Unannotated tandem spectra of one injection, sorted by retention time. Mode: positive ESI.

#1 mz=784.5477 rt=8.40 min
"m/z","rel_int"
"122.0664","1000"
"105.0370","949"
"124.0569","748"
"551.3270","608"
"607.3915","600"
"663.4545","504"
"495.2613","367"
"552.3295","297"
"608.3933","264"
"664.4613","243"
"496.2654","124"
"439.2008","67"
"609.3978","65"
"123.0683","65"
"125.0586","56"
"665.4631","54"
"553.3342","48"
"106.0413","41"

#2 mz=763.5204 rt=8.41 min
"m/z","rel_int"
"101.0379","1000"
"607.3857","189"
"495.2605","170"
"102.0397","122"
"551.3259","114"
"496.2699","75"
"663.4547","73"
"760.4908","72"
"102.0921","65"
"102.0572","51"
"664.4654","51"
"608.3997","48"
"98.0337","46"

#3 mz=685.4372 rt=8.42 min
"m/z","rel_int"
"685.4368","1000"

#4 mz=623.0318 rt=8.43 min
"m/z","rel_int"
"540.0055","1000"
"623.0315","819"
"477.9821","333"
"393.9626","305"
"558.0163","299"
"455.9835","168"
"475.9901","158"
"415.9657","149"
"413.9711","137"
"331.9418","122"
"541.0076","112"
"289.9271","100"
"395.9601","67"
"351.9485","65"
"457.9771","58"
"290.9129","53"
"353.9462","53"
"478.9821","53"
"287.9325","50"
"311.9368","43"
"333.9317","43"
"289.9967","40"

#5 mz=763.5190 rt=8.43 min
"m/z","rel_int"
"101.0377","1000"
"607.3895","125"
"102.0947","104"
"663.4518","93"
"495.2650","57"
"551.3228","57"
"496.2700","52"
"552.3353","42"

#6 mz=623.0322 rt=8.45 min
"m/z","rel_int"
"540.0030","1000"
"623.0326","859"
"477.9839","483"
"558.0153","389"
"393.9632","210"
"455.9818","205"
"475.9897","198"
"331.9426","174"
"415.9642","143"
"413.9702","135"
"541.0063","92"
"289.9274","73"
"351.9541","73"
"391.9694","59"
"269.9215","53"
"333.9386","50"
"311.9371","48"
"80.9109","47"
"353.9464","45"
"287.9336","45"
"496.0019","43"
"395.9593","43"
"245.9206","43"
"292.9091","42"
"352.9343","42"
"411.9749","41"

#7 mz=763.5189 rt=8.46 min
"m/z","rel_int"
"101.0376","1000"
"607.3946","178"
"495.2653","135"
"760.4951","90"
"663.4562","87"
"551.3246","73"
"167.9586","67"
"158.9398","52"

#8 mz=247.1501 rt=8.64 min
"m/z","rel_int"
"124.0572","1000"
"148.0609","254"
"165.0877","106"
"107.0275","91"
"125.0595","63"

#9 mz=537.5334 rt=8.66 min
"m/z","rel_int"
"282.2649","1000"
"283.2696","236"
"281.2804","132"
"299.2920","110"
"284.2793","52"

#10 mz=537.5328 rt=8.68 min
"m/z","rel_int"
"282.2652","1000"
"283.2684","198"
"281.2804","162"
"299.2922","150"
"158.9390","51"
"256.2473","44"
"90.9413","40"

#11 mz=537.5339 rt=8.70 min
"m/z","rel_int"
"282.2651","1000"
"283.2680","226"
"281.2802","195"
"256.2453","101"
"299.2956","100"
"284.2731","71"
"90.9426","63"
"300.2937","62"
"158.9380","62"
"226.9314","48"
"311.2878","41"

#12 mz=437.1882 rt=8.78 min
"m/z","rel_int"
"437.1879","1000"
"435.1981","109"
"303.1031","65"
"158.9374","59"
"229.1386","52"
"184.8651","51"
"162.9730","50"
"435.2688","45"

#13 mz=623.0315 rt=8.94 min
"m/z","rel_int"
"623.0328","1000"
"540.0024","906"
"477.9832","500"
"558.0170","450"
"393.9616","302"
"475.9890","274"
"455.9813","247"
"413.9745","190"
"331.9458","181"
"415.9648","138"
"289.9277","130"
"351.9496","101"
"541.0092","100"
"457.9835","81"
"395.9617","66"
"245.9182","63"
"416.9541","63"
"352.9377","59"
"353.9406","57"
"287.9294","56"
"333.9406","56"
"291.9255","55"
"371.9516","52"
"373.9579","52"
"125.9609","50"
"269.9234","48"
"349.9516","47"
"311.9362","47"
"477.0003","47"
"290.9122","45"
"255.2162","45"
"336.9434","43"
"478.9850","43"
"204.9542","40"
"334.9269","39"

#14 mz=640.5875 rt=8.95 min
"m/z","rel_int"
"283.2488","1000"
"255.2168","324"
"284.2528","256"
"311.2840","232"
"640.5952","174"
"90.9429","73"
"312.2840","62"
"226.9336","61"
"256.2200","45"

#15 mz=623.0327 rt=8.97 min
"m/z","rel_int"
"540.0031","1000"
"623.0329","717"
"477.9840","285"
"558.0156","270"
"393.9624","238"
"475.9891","214"
"455.9859","201"
"415.9643","156"
"413.9698","134"
"331.9443","92"
"541.0051","87"
"125.9617","70"
"411.9705","70"
"351.9492","66"
"290.9135","66"
"373.9523","63"
"416.9543","54"
"391.9733","53"
"559.0233","49"
"333.9404","44"
"167.9774","42"
"311.9374","41"
"395.9583","41"
"289.9295","41"
"329.9517","41"

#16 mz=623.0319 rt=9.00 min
"m/z","rel_int"
"540.0056","1000"
"623.0319","711"
"477.9855","360"
"475.9884","269"
"558.0160","248"
"393.9620","225"
"455.9853","193"
"331.9442","106"
"413.9691","105"
"415.9615","96"
"541.0026","95"
"289.9283","79"
"373.9580","64"
"478.9810","61"
"287.9352","59"
"333.9346","57"
"283.2503","56"
"351.9508","55"
"90.9418","54"
"245.9196","54"
"457.9823","50"
"186.9415","47"
"291.9276","46"
"559.0201","45"
"274.9136","42"
"269.2354","41"
"269.9203","41"
"353.9471","41"

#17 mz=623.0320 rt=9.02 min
"m/z","rel_int"
"540.0032","1000"
"623.0316","812"
"477.9849","350"
"558.0144","288"
"393.9615","240"
"475.9886","219"
"415.9676","191"
"413.9711","190"
"455.9834","185"
"331.9417","149"
"541.0089","119"
"351.9471","110"
"289.9281","96"
"158.9391","92"
"478.9838","69"
"329.9495","69"
"125.9612","67"
"311.9353","67"
"457.9769","65"
"290.9139","61"
"352.9374","61"
"287.9344","60"
"269.9253","56"
"245.9216","55"
"274.9185","55"
"353.9465","54"
"373.9558","52"
"333.9375","50"
"226.9339","48"
"395.9543","48"
"411.9775","48"
"270.9660","47"
"414.9601","46"
"559.0169","43"
"391.9664","42"

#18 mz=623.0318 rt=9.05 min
"m/z","rel_int"
"540.0035","1000"
"623.0306","979"
"477.9855","427"
"475.9926","369"
"558.0175","340"
"455.9840","243"
"393.9618","229"
"415.9657","205"
"331.9444","168"
"413.9690","141"
"351.9538","103"
"541.0110","92"
"289.9299","83"
"290.9135","81"
"457.9795","62"
"311.2857","58"
"353.9458","58"
"291.9273","56"
"373.9553","54"
"267.9251","47"
"395.9595","46"
"245.9184","46"
"602.0212","43"
"204.9548","43"
"309.9398","42"
"329.9429","42"
"371.9619","41"
"269.9190","40"
"333.9407","40"

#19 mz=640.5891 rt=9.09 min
"m/z","rel_int"
"283.2493","1000"
"255.2149","378"
"311.2796","330"
"284.2523","270"
"640.5895","173"
"90.9419","73"
"313.2870","55"
"437.1857","55"
"226.9323","48"
"256.2163","46"
"216.9027","42"

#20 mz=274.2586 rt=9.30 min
"m/z","rel_int"
"274.2592","1000"
"256.2448","176"
"106.0535","77"
"254.2310","53"
"272.2441","53"
"88.0402","49"
"230.2264","45"
"102.0615","35"
"191.0613","34"
"203.0640","30"
"110.0333","28"
"117.0374","27"

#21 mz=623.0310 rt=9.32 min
"m/z","rel_int"
"540.0034","1000"
"623.0309","772"
"477.9861","380"
"558.0150","362"
"393.9630","228"
"475.9881","225"
"455.9808","176"
"415.9666","137"
"413.9710","123"
"331.9417","115"
"541.0055","109"
"289.9287","81"
"351.9523","80"
"457.9782","66"
"353.9457","54"
"287.9313","51"
"373.9557","46"
"395.9609","45"
"333.9385","42"
"125.9616","42"

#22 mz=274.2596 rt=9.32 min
"m/z","rel_int"
"274.2596","1000"
"256.2468","151"
"88.0416","113"
"254.2313","113"
"100.0427","50"
"212.2161","46"
"191.0601","45"
"230.2289","44"
"70.0264","43"
"257.2517","39"
"124.0587","33"

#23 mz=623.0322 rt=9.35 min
"m/z","rel_int"
"540.0024","1000"
"623.0314","734"
"477.9843","392"
"558.0135","349"
"393.9627","279"
"475.9883","267"
"455.9819","219"
"413.9714","167"
"415.9652","129"
"331.9437","126"
"351.9512","107"
"541.0059","91"
"457.9786","73"
"395.9583","62"
"125.9614","56"
"333.9381","55"
"289.9279","55"
"269.9225","54"
"290.9143","49"
"478.9875","46"
"287.9338","45"
"291.9256","44"
"353.9449","44"
"373.9560","40"

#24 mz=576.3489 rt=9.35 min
"m/z","rel_int"
"223.1364","1000"
"211.1245","778"
"183.1270","608"
"251.1335","587"
"110.0401","476"
"326.1953","414"
"178.1100","266"
"116.0393","167"
"212.1274","154"
"224.1380","140"
"576.3444","131"
"252.1371","111"
"461.2841","104"
"70.0266","100"
"229.1353","99"
"86.0592","75"
"206.1072","74"
"184.1311","70"
"433.2870","66"
"138.0388","57"
"179.1132","56"
"327.1956","51"
"324.2158","43"
"439.2838","42"

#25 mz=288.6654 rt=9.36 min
"m/z","rel_int"
"110.0397","1000"
"223.1368","687"
"178.1105","472"
"116.0393","380"
"251.1336","350"
"70.0265","195"
"138.0390","119"
"206.1073","82"
"224.1397","76"
"111.0417","56"
"86.0602","51"
"95.0265","49"
"179.1139","46"
"252.1396","46"

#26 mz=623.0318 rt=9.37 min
"m/z","rel_int"
"540.0037","1000"
"623.0319","758"
"477.9853","388"
"558.0156","331"
"475.9892","237"
"393.9638","228"
"455.9822","214"
"413.9705","162"
"415.9669","141"
"331.9435","128"
"541.0070","114"
"351.9496","99"
"289.9283","72"
"457.9776","67"
"395.9583","56"
"269.9211","50"
"333.9377","48"
"311.9344","46"
"353.9441","44"
"373.9543","43"
"291.9259","42"
"287.9322","41"
"329.9476","41"

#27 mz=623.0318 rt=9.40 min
"m/z","rel_int"
"540.0045","1000"
"623.0312","802"
"477.9852","356"
"558.0148","322"
"393.9634","253"
"475.9886","242"
"455.9834","185"
"415.9654","147"
"413.9709","142"
"331.9435","126"
"541.0063","94"
"351.9504","89"
"457.9770","71"
"289.9308","62"
"353.9479","55"
"333.9386","53"
"329.9466","49"
"373.9561","46"
"395.9581","46"
"287.9323","45"
"269.9218","43"
"291.9241","41"
"391.9665","40"

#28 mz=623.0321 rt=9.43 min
"m/z","rel_int"
"540.0034","1000"
"623.0317","798"
"477.9845","374"
"558.0138","357"
"393.9619","236"
"475.9892","236"
"455.9816","206"
"415.9663","155"
"413.9691","149"
"331.9424","129"
"351.9504","110"
"541.0067","105"
"289.9301","67"
"457.9814","64"
"353.9466","54"
"125.9619","54"
"478.9829","53"
"329.9460","48"
"287.9339","47"
"291.9248","45"
"269.9213","45"
"395.9590","42"
"311.9348","40"

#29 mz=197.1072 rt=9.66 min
"m/z","rel_int"
"154.0473","1000"
"150.9426","676"
"132.9290","656"
"98.0258","574"
"124.0817","424"
"197.1080","334"
"70.0261","293"
"169.1096","262"
"142.9273","200"
"72.8986","184"
"100.0425","162"
"153.0399","158"
"98.9422","129"
"155.9494","118"
"124.9901","109"
"168.9576","108"
"70.9184","105"
"137.0430","104"
"114.9159","100"
"90.9118","94"
"151.9147","86"
"148.9326","75"
"72.0429","74"
"111.9950","74"
"116.9411","72"
"141.1107","72"
"180.0775","69"
"92.9869","69"
"134.9707","63"
"111.9527","60"
"116.9547","60"
"134.9335","58"
"88.9352","56"
"126.0481","54"
"149.9206","53"
"92.9127","51"

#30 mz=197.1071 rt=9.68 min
"m/z","rel_int"
"154.0475","1000"
"132.9300","597"
"150.9422","595"
"124.0826","571"
"98.0274","540"
"197.1068","494"
"169.1086","373"
"70.0263","360"
"72.8985","300"
"142.9270","263"
"72.0421","258"
"100.0413","205"
"168.9576","193"
"141.1110","184"
"70.9194","183"
"153.0410","173"
"111.9537","140"
"155.9475","139"
"173.9601","126"
"137.0419","122"
"98.9402","102"
"148.9449","83"
"114.9154","80"
"124.9883","78"
"126.0477","78"
"180.0787","75"
"90.9135","72"
"121.0024","72"
"130.9720","70"
"125.0835","68"
"134.9288","62"
"130.9326","59"
"195.0928","58"
"106.9753","55"
"99.0282","53"
"155.0509","52"

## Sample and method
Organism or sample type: Staphylococcus sp.
MS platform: impact HD
This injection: material: culture extract of skin isolate; medium: TSB; extract: SPE HLB, 100% MeOH elution; setting: human skin isolate
Project: Human Skin Microbiome Isolates
MassIVE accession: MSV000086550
